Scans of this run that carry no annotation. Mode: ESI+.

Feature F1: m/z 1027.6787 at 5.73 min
m=155.069 h=146; m=162.113 h=87; m=484.364 h=169; m=485.265 h=103; m=490.291 h=156; m=508.303 h=217; m=526.318 h=220; m=544.331 h=999; m=545.335 h=397; m=546.343 h=100

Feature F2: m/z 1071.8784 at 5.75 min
m=155.102 h=124; m=490.394 h=668; m=491.402 h=245; m=508.410 h=403; m=509.422 h=128; m=526.430 h=583; m=527.430 h=211; m=528.433 h=108; m=544.444 h=999; m=545.449 h=245

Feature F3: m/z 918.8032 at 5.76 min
m=321.331 h=22; m=339.339 h=57; m=492.414 h=418; m=493.418 h=129; m=510.427 h=231; m=511.431 h=79; m=528.443 h=999; m=529.448 h=301; m=530.452 h=99; m=531.449 h=22

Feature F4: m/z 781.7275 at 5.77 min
m=337.322 h=61; m=355.337 h=268; m=356.340 h=73; m=373.350 h=38; m=389.348 h=24; m=391.365 h=999; m=392.369 h=259; m=393.371 h=33

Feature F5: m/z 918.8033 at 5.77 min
m=236.140 h=43; m=339.336 h=73; m=492.413 h=493; m=493.415 h=168; m=494.421 h=26; m=510.427 h=271; m=511.432 h=87; m=528.442 h=999; m=529.445 h=333; m=530.450 h=137

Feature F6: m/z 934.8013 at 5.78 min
m=337.323 h=121; m=490.394 h=999; m=491.401 h=313; m=508.414 h=433; m=509.414 h=175; m=526.425 h=470; m=527.429 h=190; m=528.444 h=133; m=544.438 h=586; m=545.447 h=269

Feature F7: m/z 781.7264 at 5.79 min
m=337.321 h=83; m=338.325 h=24; m=355.336 h=423; m=356.339 h=113; m=373.350 h=104; m=374.355 h=29; m=391.364 h=999; m=392.367 h=256; m=393.370 h=45

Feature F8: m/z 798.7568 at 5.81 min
m=337.326 h=114; m=355.334 h=522; m=356.328 h=183; m=361.307 h=243; m=362.315 h=111; m=373.348 h=181; m=391.360 h=999; m=392.372 h=207; m=408.390 h=185; m=413.349 h=302

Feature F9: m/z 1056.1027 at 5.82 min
m=339.408 h=33; m=492.516 h=773; m=493.519 h=293; m=494.523 h=45; m=510.534 h=679; m=511.539 h=203; m=528.552 h=999; m=529.556 h=329; m=530.560 h=63; m=1056.102 h=74

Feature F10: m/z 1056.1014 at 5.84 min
m=492.517 h=790; m=493.522 h=256; m=494.525 h=45; m=510.537 h=619; m=511.539 h=215; m=512.543 h=38; m=528.555 h=999; m=529.559 h=330; m=530.563 h=54; m=1056.116 h=65

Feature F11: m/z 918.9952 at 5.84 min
m=339.409 h=61; m=492.514 h=999; m=493.518 h=354; m=494.522 h=51; m=510.532 h=524; m=511.536 h=160; m=512.539 h=26; m=528.549 h=387; m=529.555 h=111; m=530.556 h=20

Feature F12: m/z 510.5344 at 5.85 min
m=133.156 h=386; m=135.175 h=422; m=159.184 h=481; m=175.221 h=377; m=177.202 h=697; m=201.247 h=923; m=218.172 h=411; m=236.190 h=999; m=339.407 h=355; m=492.515 h=403

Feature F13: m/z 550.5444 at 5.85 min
m=84.116 h=66; m=119.137 h=98; m=121.152 h=68; m=133.158 h=116; m=162.177 h=102; m=173.202 h=81; m=177.197 h=68; m=494.514 h=82; m=495.523 h=160; m=550.539 h=999

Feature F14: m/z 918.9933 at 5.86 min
m=339.409 h=60; m=492.515 h=999; m=493.519 h=330; m=494.522 h=47; m=510.532 h=426; m=511.537 h=136; m=512.539 h=23; m=528.551 h=306; m=529.554 h=97

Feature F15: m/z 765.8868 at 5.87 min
m=337.391 h=218; m=355.409 h=697; m=356.414 h=206; m=357.426 h=999; m=358.430 h=220; m=359.432 h=63; m=373.428 h=761; m=374.430 h=194; m=391.446 h=299; m=392.451 h=109

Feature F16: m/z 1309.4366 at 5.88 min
m=492.514 h=118; m=493.520 h=37; m=510.531 h=238; m=511.536 h=91; m=528.551 h=999; m=529.554 h=294; m=530.556 h=58; m=918.991 h=129; m=920.008 h=81; m=920.994 h=34

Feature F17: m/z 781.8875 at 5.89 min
m=337.393 h=209; m=338.397 h=51; m=355.411 h=911; m=356.415 h=228; m=357.425 h=120; m=373.429 h=999; m=374.433 h=258; m=375.438 h=37; m=391.447 h=416; m=392.450 h=94

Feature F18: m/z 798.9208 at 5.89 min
m=133.121 h=64; m=337.393 h=60; m=355.410 h=326; m=356.414 h=67; m=373.428 h=642; m=374.432 h=168; m=391.446 h=999; m=392.308 h=107; m=392.450 h=255; m=408.480 h=147

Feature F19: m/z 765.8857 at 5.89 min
m=337.389 h=163; m=339.408 h=66; m=355.408 h=739; m=356.411 h=221; m=357.423 h=999; m=358.427 h=240; m=373.426 h=783; m=374.426 h=201; m=375.438 h=65; m=391.440 h=298

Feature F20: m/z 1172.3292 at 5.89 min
m=337.393 h=22; m=355.405 h=92; m=356.415 h=27; m=373.425 h=238; m=374.427 h=47; m=391.445 h=999; m=392.448 h=209; m=393.453 h=49; m=781.883 h=149; m=782.889 h=48

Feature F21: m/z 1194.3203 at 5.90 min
m=391.447 h=81; m=408.476 h=68; m=409.486 h=57; m=413.437 h=999; m=414.441 h=245; m=415.453 h=130; m=431.450 h=29; m=803.881 h=210; m=804.885 h=96; m=805.895 h=50

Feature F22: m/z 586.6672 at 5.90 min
m=197.161 h=84; m=337.395 h=376; m=338.405 h=63; m=355.412 h=999; m=356.414 h=293; m=357.422 h=163; m=373.428 h=979; m=374.431 h=235; m=391.448 h=340; m=392.454 h=109

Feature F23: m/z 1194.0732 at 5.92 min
m=155.099 h=245; m=191.130 h=70; m=213.155 h=69; m=391.363 h=62; m=413.349 h=999; m=414.354 h=420; m=415.371 h=204; m=431.362 h=75; m=803.712 h=217; m=804.725 h=138

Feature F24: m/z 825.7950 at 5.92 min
m=355.343 h=431; m=373.349 h=754; m=381.392 h=425; m=399.407 h=714; m=413.347 h=692; m=414.352 h=387; m=417.421 h=697; m=418.421 h=404; m=432.224 h=999; m=433.231 h=467

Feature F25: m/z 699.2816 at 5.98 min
m=113.059 h=60; m=123.044 h=78; m=213.100 h=68; m=301.183 h=65; m=307.230 h=113; m=309.130 h=147; m=413.174 h=73; m=562.259 h=137; m=563.256 h=96; m=699.285 h=999

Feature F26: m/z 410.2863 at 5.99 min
m=91.056 h=130; m=109.045 h=108; m=119.086 h=105; m=133.065 h=367; m=135.059 h=999; m=199.148 h=210; m=213.164 h=95; m=223.148 h=97; m=337.249 h=134; m=355.261 h=183

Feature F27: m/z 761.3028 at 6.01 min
m=155.069 h=86; m=231.163 h=77; m=299.135 h=107; m=300.139 h=109; m=301.143 h=75; m=344.275 h=84; m=457.151 h=140; m=475.168 h=999; m=476.171 h=251; m=477.176 h=72

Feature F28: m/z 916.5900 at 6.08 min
m=492.308 h=396; m=493.308 h=112; m=508.303 h=999; m=509.306 h=330; m=510.319 h=324; m=511.322 h=73; m=526.312 h=627; m=527.315 h=220; m=528.328 h=456; m=529.329 h=91

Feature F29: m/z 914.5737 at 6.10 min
m=490.292 h=49; m=492.306 h=199; m=493.311 h=51; m=508.301 h=999; m=509.304 h=319; m=510.315 h=202; m=526.313 h=744; m=527.315 h=211; m=528.329 h=213; m=529.332 h=46

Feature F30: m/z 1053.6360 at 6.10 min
m=492.308 h=188; m=508.302 h=672; m=509.306 h=239; m=510.317 h=181; m=511.325 h=86; m=526.314 h=999; m=527.319 h=308; m=528.327 h=243; m=529.334 h=65; m=1051.630 h=44

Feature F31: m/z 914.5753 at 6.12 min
m=205.102 h=49; m=386.219 h=52; m=490.287 h=106; m=492.306 h=117; m=508.297 h=999; m=509.303 h=420; m=510.307 h=108; m=526.305 h=659; m=527.304 h=201; m=528.322 h=166

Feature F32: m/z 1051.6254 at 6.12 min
m=113.060 h=70; m=492.303 h=229; m=493.319 h=95; m=508.303 h=702; m=509.297 h=148; m=510.313 h=273; m=526.310 h=999; m=527.318 h=395; m=528.322 h=152; m=1051.620 h=75

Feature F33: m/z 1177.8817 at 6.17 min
m=357.276 h=999; m=358.280 h=268; m=359.284 h=35; m=375.288 h=377; m=376.291 h=90; m=393.298 h=55; m=749.572 h=29; m=785.591 h=165; m=786.594 h=87; m=787.600 h=23

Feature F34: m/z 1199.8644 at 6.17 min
m=357.274 h=38; m=415.279 h=999; m=416.281 h=241; m=417.286 h=31; m=433.290 h=213; m=434.292 h=51; m=611.936 h=23; m=807.575 h=276; m=808.574 h=143; m=809.567 h=25

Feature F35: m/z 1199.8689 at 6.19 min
m=357.276 h=61; m=415.279 h=999; m=416.282 h=271; m=417.288 h=48; m=433.287 h=263; m=434.295 h=70; m=611.427 h=22; m=807.570 h=188; m=808.578 h=113; m=809.577 h=27

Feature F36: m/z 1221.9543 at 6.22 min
m=155.070 h=194; m=357.276 h=311; m=358.286 h=206; m=375.284 h=225; m=383.328 h=451; m=401.339 h=593; m=402.347 h=207; m=419.349 h=999; m=437.360 h=941; m=438.362 h=242

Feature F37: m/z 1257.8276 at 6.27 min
m=173.078 h=74; m=293.155 h=72; m=473.238 h=999; m=474.245 h=306; m=475.230 h=283; m=476.240 h=74; m=865.528 h=333; m=866.535 h=186; m=867.506 h=80; m=868.533 h=125

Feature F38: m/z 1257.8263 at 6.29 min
m=155.070 h=204; m=205.106 h=76; m=213.113 h=87; m=473.244 h=999; m=474.239 h=199; m=475.249 h=259; m=829.560 h=74; m=865.535 h=228; m=865.594 h=101; m=866.535 h=94

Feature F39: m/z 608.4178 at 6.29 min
m=165.087 h=999; m=166.091 h=181; m=178.031 h=58; m=201.122 h=57; m=227.134 h=81; m=258.168 h=70; m=265.138 h=86; m=357.273 h=357; m=358.288 h=71; m=449.257 h=61

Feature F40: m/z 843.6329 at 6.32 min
m=355.263 h=70; m=365.322 h=95; m=373.275 h=90; m=383.329 h=97; m=394.301 h=61; m=397.312 h=732; m=398.311 h=271; m=399.320 h=64; m=415.321 h=999; m=416.319 h=192

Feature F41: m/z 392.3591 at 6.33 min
m=85.047 h=999; m=91.075 h=145; m=105.093 h=181; m=119.111 h=96; m=133.092 h=76; m=133.130 h=99; m=144.134 h=96; m=183.103 h=70; m=203.221 h=61; m=392.355 h=66

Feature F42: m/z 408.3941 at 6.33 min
m=123.048 h=521; m=133.093 h=511; m=147.147 h=224; m=159.076 h=999; m=161.166 h=226; m=213.208 h=258; m=216.126 h=304; m=243.226 h=210; m=337.321 h=948; m=355.334 h=921

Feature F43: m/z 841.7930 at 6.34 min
m=355.333 h=61; m=373.347 h=40; m=392.359 h=68; m=397.389 h=999; m=398.392 h=265; m=399.394 h=40; m=415.402 h=878; m=416.405 h=247; m=417.412 h=67; m=492.408 h=99

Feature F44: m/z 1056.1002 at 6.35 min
m=339.407 h=24; m=492.515 h=802; m=493.519 h=265; m=494.525 h=50; m=510.534 h=999; m=511.537 h=326; m=512.540 h=52; m=528.551 h=109; m=529.556 h=43; m=1056.096 h=55

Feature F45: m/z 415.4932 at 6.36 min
m=109.147 h=812; m=131.140 h=455; m=145.162 h=475; m=147.176 h=448; m=159.182 h=539; m=171.187 h=419; m=199.229 h=420; m=239.281 h=350; m=397.475 h=999; m=398.483 h=366

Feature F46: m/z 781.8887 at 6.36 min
m=193.203 h=29; m=247.275 h=37; m=319.376 h=34; m=337.393 h=265; m=338.393 h=68; m=355.410 h=999; m=356.416 h=213; m=357.428 h=114; m=373.427 h=436; m=374.433 h=102

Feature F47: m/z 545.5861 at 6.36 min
m=147.175 h=192; m=175.218 h=275; m=177.199 h=236; m=201.245 h=397; m=236.189 h=387; m=316.288 h=185; m=321.390 h=187; m=339.406 h=253; m=492.514 h=999; m=493.518 h=413

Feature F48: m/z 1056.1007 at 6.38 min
m=339.406 h=23; m=492.514 h=860; m=493.517 h=277; m=494.521 h=46; m=510.531 h=999; m=511.535 h=343; m=512.539 h=61; m=528.549 h=111; m=529.553 h=36; m=1056.093 h=64

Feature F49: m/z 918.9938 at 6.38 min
m=321.391 h=22; m=339.410 h=66; m=492.515 h=999; m=493.519 h=330; m=494.523 h=39; m=510.533 h=603; m=511.536 h=201; m=512.544 h=33; m=528.550 h=66

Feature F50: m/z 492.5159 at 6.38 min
m=133.157 h=576; m=135.174 h=447; m=145.161 h=484; m=161.199 h=719; m=175.221 h=425; m=177.201 h=611; m=201.248 h=969; m=215.268 h=666; m=218.172 h=682; m=236.187 h=999

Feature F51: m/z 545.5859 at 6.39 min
m=147.179 h=194; m=175.221 h=199; m=177.202 h=275; m=201.247 h=433; m=215.268 h=268; m=236.191 h=404; m=330.309 h=196; m=339.410 h=355; m=492.518 h=999; m=493.519 h=293

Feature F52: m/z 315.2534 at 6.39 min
m=91.095 h=31; m=105.078 h=941; m=106.080 h=109; m=123.134 h=37; m=123.163 h=54; m=124.164 h=33; m=133.158 h=38; m=147.182 h=32; m=149.120 h=999; m=150.125 h=166

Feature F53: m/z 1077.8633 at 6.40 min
m=492.413 h=92; m=493.419 h=65; m=510.427 h=104; m=511.430 h=116; m=528.445 h=40; m=550.427 h=999; m=551.433 h=306; m=552.437 h=51; m=568.448 h=57; m=1077.865 h=48

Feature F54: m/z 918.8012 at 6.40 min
m=175.188 h=28; m=236.136 h=28; m=339.326 h=56; m=393.346 h=75; m=492.412 h=999; m=493.418 h=244; m=494.422 h=56; m=510.428 h=433; m=511.431 h=188; m=528.437 h=53

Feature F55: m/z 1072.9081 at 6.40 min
m=492.409 h=362; m=493.419 h=132; m=510.423 h=999; m=511.426 h=432; m=512.433 h=80; m=528.436 h=566; m=529.436 h=158; m=545.472 h=199; m=550.427 h=680; m=1055.886 h=81

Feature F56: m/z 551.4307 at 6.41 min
m=93.095 h=106; m=150.166 h=96; m=243.226 h=96; m=252.141 h=116; m=275.259 h=124; m=346.231 h=110; m=532.414 h=708; m=533.415 h=521; m=534.413 h=114; m=551.426 h=999

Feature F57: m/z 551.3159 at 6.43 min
m=139.080 h=267; m=155.072 h=293; m=241.133 h=227; m=253.140 h=258; m=332.194 h=227; m=337.106 h=411; m=337.257 h=287; m=532.303 h=991; m=533.317 h=276; m=551.313 h=999

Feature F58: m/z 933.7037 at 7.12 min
m=253.113 h=71; m=337.199 h=201; m=338.203 h=126; m=339.155 h=119; m=355.211 h=668; m=356.214 h=133; m=373.219 h=165; m=635.455 h=999; m=636.454 h=723; m=637.454 h=76

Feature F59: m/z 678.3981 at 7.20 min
m=158.076 h=101; m=209.135 h=115; m=210.139 h=103; m=225.164 h=104; m=227.140 h=131; m=319.239 h=184; m=337.250 h=519; m=403.189 h=104; m=412.281 h=999; m=413.286 h=168

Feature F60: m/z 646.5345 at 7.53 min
m=345.236 h=138; m=346.270 h=999; m=347.274 h=199; m=348.276 h=24

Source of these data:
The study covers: Homo sapiens, Bacteria
Mass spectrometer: Orbitrap Fusion
Preparation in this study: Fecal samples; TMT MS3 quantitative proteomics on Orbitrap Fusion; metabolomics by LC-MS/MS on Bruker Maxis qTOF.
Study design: Fecal samples from patients with ulcerative colitis of varying endoscopic severity were profiled by metabolomics and TMT metaproteomics. The design compares severity groups (UC 1 to 5) based on clinical endoscopic scores.
Study: UC Severity Multiomics MSV000082094
Tags: Ulcerative Colitis, Metaproteomics, Quantitative Proteomics
